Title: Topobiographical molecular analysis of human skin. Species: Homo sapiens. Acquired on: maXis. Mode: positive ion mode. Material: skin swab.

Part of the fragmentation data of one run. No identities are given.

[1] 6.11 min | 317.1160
{105.0323, 0.515}
{123.0059, 0.155}
{123.0427, 0.193}
{142.0231, 0.161}
{149.0575, 1.000}
{150.0612, 0.428}
{166.9981, 0.398}
{177.0867, 0.280}
{185.0135, 0.199}
{203.0193, 0.373}
{212.0169, 0.174}
{239.0616, 0.261}
{257.0652, 0.515}
{259.1310, 0.168}
{275.0749, 0.783}
{281.0939, 0.155}
{295.0841, 0.155}
{298.0938, 0.149}

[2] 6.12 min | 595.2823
{101.0577, 0.045}
{105.0317, 0.307}
{111.0424, 0.142}
{123.0433, 0.067}
{129.0529, 0.073}
{177.0886, 1.000}
{178.0928, 0.113}
{201.1092, 0.103}
{202.1133, 0.042}
{273.1669, 0.286}
{274.1701, 0.060}
{377.1934, 0.348}
{378.1961, 0.101}
{401.2142, 0.354}
{402.2191, 0.079}
{473.2676, 0.095}
{577.2975, 0.068}
{578.3000, 0.057}

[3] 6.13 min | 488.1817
{105.0324, 0.158}
{163.0752, 0.103}
{177.0905, 0.048}
{221.9605, 0.045}
{226.0828, 0.071}
{229.0887, 0.057}
{240.0099, 0.046}
{257.0655, 0.092}
{275.0775, 0.167}
{317.1305, 1.000}
{318.1375, 0.118}
{320.1354, 0.438}
{338.0446, 0.083}
{362.1214, 0.046}
{381.1068, 0.045}
{385.1158, 0.094}
{457.1765, 0.221}
{458.1784, 0.065}

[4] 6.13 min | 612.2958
{105.0322, 0.364}
{111.0417, 0.215}
{163.0691, 0.189}
{177.0889, 1.000}
{178.0900, 0.126}
{273.1665, 0.550}
{317.1270, 0.163}
{377.1926, 0.656}
{378.1982, 0.163}
{395.1940, 0.103}
{401.2126, 0.653}
{402.2164, 0.158}
{473.2726, 0.181}
{474.2704, 0.149}
{577.3007, 0.123}
{578.3016, 0.186}
{595.3052, 0.163}
{596.3174, 0.143}

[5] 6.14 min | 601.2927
{101.0588, 0.099}
{102.0605, 0.041}
{111.0417, 0.410}
{112.0455, 0.057}
{129.0530, 0.132}
{137.0956, 0.042}
{183.0996, 0.048}
{201.1103, 1.000}
{202.1134, 0.069}
{255.1570, 0.101}
{261.1084, 0.092}
{365.1358, 0.110}
{366.1362, 0.044}
{401.2172, 0.082}
{402.2207, 0.096}
{529.2570, 0.074}

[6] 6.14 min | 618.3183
{101.0585, 0.055}
{111.0421, 0.184}
{112.0439, 0.042}
{129.0538, 0.127}
{201.1105, 0.262}
{320.1347, 0.050}
{601.3207, 1.000}
{602.3235, 0.427}
{603.3254, 0.084}

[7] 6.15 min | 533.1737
{105.0325, 0.115}
{106.0352, 0.082}
{160.9878, 0.067}
{209.0629, 0.067}
{290.1461, 0.059}
{293.0420, 0.064}
{301.1050, 0.059}
{319.0490, 0.105}
{362.1240, 1.000}
{363.1259, 0.151}
{365.2229, 0.067}
{381.1013, 0.120}
{399.1064, 0.272}
{503.1360, 0.326}
{504.1393, 0.074}
{518.8858, 0.059}
{522.1566, 0.069}
{531.3664, 0.079}

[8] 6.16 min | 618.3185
{101.0583, 0.074}
{111.0425, 0.153}
{129.0528, 0.098}
{201.1098, 0.253}
{438.3533, 0.041}
{601.3189, 1.000}
{602.3236, 0.384}
{603.3206, 0.125}

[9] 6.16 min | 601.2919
{101.0570, 0.192}
{105.0348, 0.131}
{111.0440, 0.333}
{112.0482, 0.160}
{129.0517, 0.319}
{197.0798, 0.127}
{201.1110, 1.000}
{202.1139, 0.235}
{219.1158, 0.127}
{255.1535, 0.197}
{261.1064, 0.146}
{282.8069, 0.122}
{284.0822, 0.127}
{365.1344, 0.859}
{366.1415, 0.150}
{518.2717, 0.131}
{598.3575, 0.122}
{599.3569, 0.141}

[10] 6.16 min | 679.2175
{337.1014, 0.538}
{338.1055, 0.073}
{365.1337, 1.000}
{366.1368, 0.230}

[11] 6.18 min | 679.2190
{337.1036, 0.432}
{338.1079, 0.144}
{365.1335, 1.000}
{366.1367, 0.265}
{367.1346, 0.050}
{367.2375, 0.077}

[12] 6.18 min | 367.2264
{365.1332, 1.000}
